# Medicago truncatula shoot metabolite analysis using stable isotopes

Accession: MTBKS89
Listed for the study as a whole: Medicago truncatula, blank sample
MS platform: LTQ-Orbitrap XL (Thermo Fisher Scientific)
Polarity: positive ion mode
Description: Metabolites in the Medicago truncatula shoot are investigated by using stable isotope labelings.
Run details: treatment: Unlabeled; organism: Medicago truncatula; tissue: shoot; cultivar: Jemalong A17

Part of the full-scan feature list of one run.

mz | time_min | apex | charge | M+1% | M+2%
364.234 | 33.77 | 1.4e5 | 1 | 16 | -
593.279 | 33.77 | 1.0e5 | - | - | -
109.843 | 33.85 | 4.1e5 | - | - | -
109.955 | 33.85 | 2.2e5 | - | - | -
104.837 | 33.85 | 1.9e5 | - | - | -
1016.617 | 33.85 | 1.6e5 | 1 | 50 | 15
1027.481 | 33.85 | 1.4e5 | 1 | 55 | 17
116.107 | 33.85 | 1.3e5 | - | - | -
981.484 | 33.85 | 1.0e5 | - | - | -
104.948 | 33.85 | 1.0e5 | - | - | -
332.244 | 33.89 | 1.2e5 | 1 | 21 | -
484.276 | 33.93 | 6.0e5 | 1 | 24 | -
102.128 | 33.93 | 3.9e5 | - | - | -
489.232 | 33.93 | 2.8e5 | 1 | 27 | -
438.271 | 33.97 | 9.6e4 | - | - | -
388.270 | 34.01 | 1.5e5 | - | - | -
615.406 | 34.05 | 1.4e5 | 1 | 49 | -
228.269 | 34.12 | 6.0e5 | 1 | 16 | -
724.428 | 34.12 | 1.6e5 | 1 | 35 | -
1058.592 | 34.12 | 1.2e5 | 1 | 57 | 19
618.386 | 34.16 | 3.4e5 | 1 | 35 | 6
316.249 | 34.32 | 1.3e5 | 1 | 22 | -
1045.560 | 34.36 | 3.9e5 | 1 | 54 | 18
1067.542 | 34.36 | 1.4e5 | 1 | 63 | 21
482.297 | 34.36 | 1.2e5 | - | - | -
762.413 | 34.36 | 9.7e4 | 1 | 36 | -
408.260 | 34.64 | 3.8e5 | 1 | 21 | -
125.986 | 34.64 | 2.9e5 | - | - | -
384.239 | 34.64 | 2.2e5 | 1 | 22 | -
167.013 | 34.68 | 4.3e5 | - | - | -
420.315 | 34.68 | 4.1e5 | - | - | -
436.310 | 34.68 | 3.0e5 | - | - | -
512.308 | 34.68 | 2.0e5 | 1 | 27 | -
318.301 | 34.72 | 3.5e5 | 1 | 19 | -
1131.561 | 34.72 | 2.3e5 | 1 | 59 | 19
1153.543 | 34.72 | 1.1e5 | 1 | 65 | -
1002.565 | 34.80 | 1.4e5 | 1 | 55 | -
972.591 | 34.88 | 1.0e5 | 1 | 60 | -
944.560 | 35.00 | 1.0e5 | 1 | 54 | 17
313.071 | 35.03 | 1.3e5 | 1 | 17 | -
418.299 | 35.07 | 5.4e5 | - | - | -
686.361 | 35.11 | 2.8e5 | 1 | 33 | -
1029.529 | 35.16 | 3.8e5 | 1 | 58 | 17
1051.511 | 35.16 | 1.7e5 | 1 | 52 | 17
390.286 | 35.16 | 1.1e5 | - | - | -
440.323 | 35.24 | 1.8e5 | 1 | 23 | -
662.376 | 35.28 | 1.5e5 | 1 | 35 | -
963.494 | 35.28 | 1.4e5 | 1 | 51 | -
986.570 | 35.32 | 6.7e5 | 1 | 53 | 15
941.512 | 35.32 | 3.6e5 | 1 | 51 | 15
842.528 | 35.36 | 1.2e5 | 1 | 46 | -
797.470 | 35.36 | 1.0e5 | 1 | 47 | -
454.320 | 35.40 | 1.2e5 | - | - | -
299.092 | 35.48 | 3.2e5 | 1 | 18 | -
1112.602 | 35.52 | 3.8e5 | 1 | 66 | 23
432.239 | 35.60 | 9.6e4 | - | - | -
610.373 | 35.72 | 1.6e5 | 1 | 33 | -
381.244 | 35.72 | 1.2e5 | 1 | 14 | -
199.181 | 35.76 | 3.8e5 | 1 | 12 | -
223.064 | 35.76 | 2.0e5 | - | - | -
629.262 | 35.80 | 1.1e5 | 1 | 44 | -
1084.608 | 35.83 | 1.0e5 | 1 | 64 | -
123.847 | 35.87 | 2.1e5 | - | - | -
1070.062 | 35.92 | 3.3e5 | 1 | 36 | -
123.847 | 36.04 | 3.4e5 | - | - | -
273.254 | 36.04 | 1.9e5 | 1 | 14 | -
228.196 | 36.04 | 1.9e5 | 1 | 15 | -
118.840 | 36.12 | 5.3e5 | - | - | -
123.958 | 36.12 | 3.4e5 | - | - | -
118.952 | 36.12 | 2.4e5 | - | - | -
123.847 | 36.16 | 5.5e5 | - | - | -
300.217 | 36.16 | 3.3e5 | 1 | 15 | -
1142.649 | 36.16 | 1.3e5 | 1 | 65 | 24
923.501 | 36.16 | 1.3e5 | 1 | 56 | -
1088.533 | 36.16 | 1.2e5 | 2 | 122 | -
124.070 | 36.16 | 1.2e5 | - | - | -
119.063 | 36.16 | 1.1e5 | - | - | -
574.770 | 36.20 | 1.5e5 | 2 | 51 | -
118.840 | 36.24 | 4.5e5 | - | - | -
123.958 | 36.24 | 3.4e5 | - | - | -
546.320 | 36.32 | 1.6e5 | 1 | 30 | -
419.303 | 36.45 | 1.1e5 | - | - | -
392.301 | 36.53 | 2.4e5 | - | - | -
392.265 | 36.53 | 1.1e5 | 1 | 20 | -
922.481 | 36.57 | 2.3e5 | 1 | 47 | 15
420.260 | 36.57 | 1.8e5 | 1 | 19 | -
496.341 | 36.73 | 1.4e5 | 1 | 29 | -
302.306 | 36.73 | 1.2e5 | - | - | -
266.233 | 36.87 | 1.0e5 | - | - | -
694.403 | 36.90 | 1.8e5 | 1 | 31 | -
699.358 | 36.90 | 1.7e5 | 1 | 35 | -
445.234 | 36.92 | 1.5e5 | - | - | -
432.225 | 36.95 | 2.1e5 | 1 | 41 | -
432.255 | 36.95 | 1.9e5 | 1 | 35 | -
432.218 | 36.95 | 1.2e5 | 1 | 28 | -
460.270 | 36.97 | 6.2e5 | 1 | 27 | -
795.337 | 36.97 | 5.3e5 | 1 | 47 | 11
811.311 | 36.97 | 1.9e5 | 1 | 46 | -
425.137 | 36.97 | 1.8e5 | 1 | 24 | 8
267.123 | 36.97 | 1.2e5 | 1 | 17 | -
